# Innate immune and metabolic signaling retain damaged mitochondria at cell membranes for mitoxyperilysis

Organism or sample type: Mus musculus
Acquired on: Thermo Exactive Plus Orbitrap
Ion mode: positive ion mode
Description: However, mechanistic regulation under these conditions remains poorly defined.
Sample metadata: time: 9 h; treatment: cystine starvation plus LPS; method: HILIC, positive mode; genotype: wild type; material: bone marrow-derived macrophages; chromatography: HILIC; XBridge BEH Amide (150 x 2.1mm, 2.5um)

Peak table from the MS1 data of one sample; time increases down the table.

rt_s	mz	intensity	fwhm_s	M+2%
7	312.2886	1.2e6	9	-
10	199.0007	2.1e5	14	-
14	239.1052	3.8e5	21	-
17	154.1587	1.2e6	79	-
17	210.1959	8.8e5	54	-
17	182.1649	3.4e5	72	-
17	196.1804	2.9e5	91	-
17	169.1696	2.2e5	49	-
17	185.1645	2.1e5	42	-
17	172.1692	2.1e5	40	-
19	208.1803	7.1e5	79	-
19	157.1697	6.6e5	70	-
19	143.1540	3.5e5	40	-
19	253.2378	3.5e5	72	-
19	171.1852	3.4e5	54	-
24	124.0502	5.9e5	33	-
31	124.0765	9.0e5	23	-
31	126.0933	3.9e5	19	-
35	82.0481	1.2e6	21	-
52	98.0473	1.4e6	35	-
52	123.0428	2.0e5	47	-
54	86.0428	1.9e6	14	-
54	124.0504	9.0e5	35	-
54	99.0745	6.1e5	174	-
54	126.0933	5.2e5	28	-
54	71.0603	2.4e5	127	-
54	82.0327	2.2e5	84	-
54	123.0435	2.1e5	44	-
59	96.0555	5.9e5	172	-
59	237.2206	3.6e5	118	-
61	142.0609	6.3e5	165	-
61	151.0976	3.1e5	49	-
61	82.0722	2.0e5	39	-
63	107.0602	2.5e6	37	-
63	165.0768	1.6e6	28	-
63	124.0765	1.5e6	32	-
63	113.0707	1.2e6	174	-
63	145.1221	1.1e6	183	-
63	156.0765	1.1e6	28	-
63	166.1085	7.1e5	26	-
63	138.1024	6.5e5	19	-
63	83.0238	6.5e5	12	-
63	295.2621	5.8e5	174	-
63	124.1227	5.4e5	14	-
63	190.1084	4.8e5	37	-
63	154.0972	4.3e5	144	-
63	125.0707	3.9e5	113	-
63	108.0680	3.4e5	25	-
63	189.1132	1.9e5	39	-
63	180.1128	1.9e5	63	-
63	241.1580	1.8e5	186	-
63	223.1112	1.8e5	111	-
66	299.2933	5.0e5	132	-
66	270.1439	2.2e5	70	-
68	150.1023	9.2e5	123	-
68	265.2517	6.5e5	132	-
68	101.0595	3.1e5	97	-
68	259.2048	2.9e5	183	-
68	255.1735	2.0e5	193	-
68	82.0331	1.9e5	44	-
70	269.2466	1.7e6	181	-
70	238.1543	6.5e5	179	-
70	153.0768	3.7e5	139	-
70	206.1032	2.3e5	193	-
70	226.1180	1.9e5	107	-
73	138.0660	1.5e6	172	-
73	123.1149	3.0e5	63	-
73	371.3142	2.8e5	155	-
73	80.0494	2.8e5	169	-
73	68.0367	2.2e5	176	-
73	273.2204	1.8e5	134	-
75	111.0664	5.9e5	137	-
75	124.1231	5.7e5	33	-
75	97.0633	4.3e5	111	-
75	181.1081	4.1e5	160	-
75	82.0719	2.8e5	35	-
75	109.0633	2.4e5	39	-
75	220.1188	2.2e5	113	-
75	213.0752	2.0e5	63	-
75	70.0399	2.0e5	70	-
75	244.1729	1.8e5	60	-
77	141.1020	1.9e5	123	-
84	82.0482	1.6e6	72	-
84	273.2692	3.5e5	132	-
84	180.0957	3.1e5	130	-
84	139.1115	2.3e5	56	-
86	99.0789	1.7e6	86	-
86	126.0659	9.5e5	172	-
86	85.0646	2.2e5	174	-
89	148.0867	3.1e5	137	-
91	126.0934	5.7e5	54	-
91	270.2500	3.5e5	172	-
91	124.0496	2.4e5	28	-
93	172.1522	2.2e5	306	-
98	312.2886	1.4e6	16	-
98	119.0814	8.0e5	16	-
98	100.0391	5.3e5	160	-
98	151.0976	3.1e5	19	-
105	245.1892	2.9e5	183	-
105	123.1158	2.5e5	26	-
